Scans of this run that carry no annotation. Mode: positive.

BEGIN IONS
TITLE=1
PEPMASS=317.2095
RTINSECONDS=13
164.9301 100
180.9033 32
202.8868 22
186.9124 14
196.8746 13
148.9556 12
154.9646 7
170.9381 5
212.8526 5
142.9446 4
153.9649 4
198.8757 4
182.9004 4
256.9128 3
250.9087 3
266.8799 3
212.9218 3
114.8939 3
164.9028 3
END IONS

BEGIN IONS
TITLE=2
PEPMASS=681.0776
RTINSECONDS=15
155.0811 100
119.1036 75
60.0575 29
177.0624 20
326.8616 18
157.0777 13
265.8999 13
133.9892 12
135.9001 12
206.9198 11
112.8962 11
180.9029 10
323.8416 9
255.0324 9
324.9439 9
195.9923 9
325.8434 8
118.0152 8
331.0802 8
233.9339 7
385.9115 7
200.8924 7
END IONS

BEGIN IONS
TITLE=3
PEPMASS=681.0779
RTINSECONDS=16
119.1045 100
60.0561 46
265.0603 30
178.0879 26
324.0464 12
383.0942 10
325.8380 8
207.0551 8
324.1075 8
82.0398 7
326.8616 7
141.0850 7
164.9327 6
119.9295 6
267.8871 6
385.9078 6
155.0789 6
200.0671 6
213.0380 6
327.8985 5
141.0203 5
184.0954 5
END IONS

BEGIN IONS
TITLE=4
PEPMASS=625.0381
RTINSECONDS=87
622.0289 100
623.0316 19
540.0069 12
477.9896 5
558.0176 4
475.9937 3
393.9721 2
455.9882 2
541.0079 2
413.9781 2
415.9735 2
331.9551 1
END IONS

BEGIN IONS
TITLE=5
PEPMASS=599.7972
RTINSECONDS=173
244.1293 100
226.1187 22
147.0751 22
354.1804 19
230.1128 14
243.1466 14
101.0694 12
245.1298 12
358.1712 11
136.0767 9
217.1342 8
337.1544 7
209.0944 7
201.1218 7
129.1041 7
130.0505 7
86.0981 7
227.1078 6
257.1223 6
181.0951 6
120.0811 6
215.1389 5
END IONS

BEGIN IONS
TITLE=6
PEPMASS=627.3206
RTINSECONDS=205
627.3199 100
624.0341 25
569.3082 7
625.0359 4
570.3195 2
560.0221 1
623.0270 1
229.1546 1
187.1074 1
542.0098 1
129.1021 1
541.0128 1
103.0370 1
479.9982 1
133.0872 1
120.0810 1
182.0828 1
215.1396 1
457.9909 1
428.1834 1
185.0929 1
88.0414 1
END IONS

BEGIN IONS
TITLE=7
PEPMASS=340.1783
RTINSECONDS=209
133.0849 100
340.1732 98
177.1105 80
145.0169 77
END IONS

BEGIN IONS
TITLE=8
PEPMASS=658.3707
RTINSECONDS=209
658.3709 100
129.1040 5
86.0957 5
201.1217 4
120.0809 3
143.1171 3
171.1108 2
215.1438 2
89.0616 2
277.1683 2
231.1730 2
244.1331 2
229.1296 2
END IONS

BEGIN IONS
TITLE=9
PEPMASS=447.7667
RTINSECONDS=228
133.0875 100
89.0591 84
177.1122 48
86.0976 30
110.0722 22
103.0393 16
120.0828 15
129.1045 15
END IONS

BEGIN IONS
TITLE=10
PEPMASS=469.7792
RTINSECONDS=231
344.1729 100
285.1592 24
345.1760 22
343.1649 18
89.0601 16
133.0869 14
468.2509 6
177.1120 6
286.1634 5
271.1421 5
346.1783 4
283.1481 3
124.0792 3
84.0804 3
129.1026 3
225.1358 3
110.0732 3
156.0763 2
144.0774 2
102.0660 2
179.0912 2
272.1480 2
END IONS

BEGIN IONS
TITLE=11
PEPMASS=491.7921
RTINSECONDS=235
133.0849 100
89.0600 98
177.1130 59
86.0971 30
144.0786 23
102.0677 19
219.1487 18
110.0703 13
230.1584 12
120.0799 11
287.1468 11
221.1389 10
265.1617 10
173.1300 10
245.1847 9
134.0906 9
188.1057 9
END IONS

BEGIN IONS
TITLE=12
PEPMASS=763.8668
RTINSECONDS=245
302.1505 100
729.3309 19
303.1516 19
159.0924 14
730.3401 12
400.2000 11
699.3211 11
205.0961 8
213.1600 8
301.1200 7
242.1098 7
229.1524 6
428.1924 6
86.0954 6
487.1725 5
70.0645 5
382.1838 4
155.0832 4
671.3346 4
286.1421 4
700.3336 4
399.2226 4
END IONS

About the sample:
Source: Homo sapiens
Mass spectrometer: maXis
Preparation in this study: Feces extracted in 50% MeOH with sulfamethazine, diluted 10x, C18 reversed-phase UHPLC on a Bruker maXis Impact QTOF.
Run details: method: C18 RP-UHPLC, Bruker maXis Impact; clinical group: HIV infection with opioid and methamphetamine addiction; material: feces; treatment: with buffer; extract: 50% methanol
Dataset: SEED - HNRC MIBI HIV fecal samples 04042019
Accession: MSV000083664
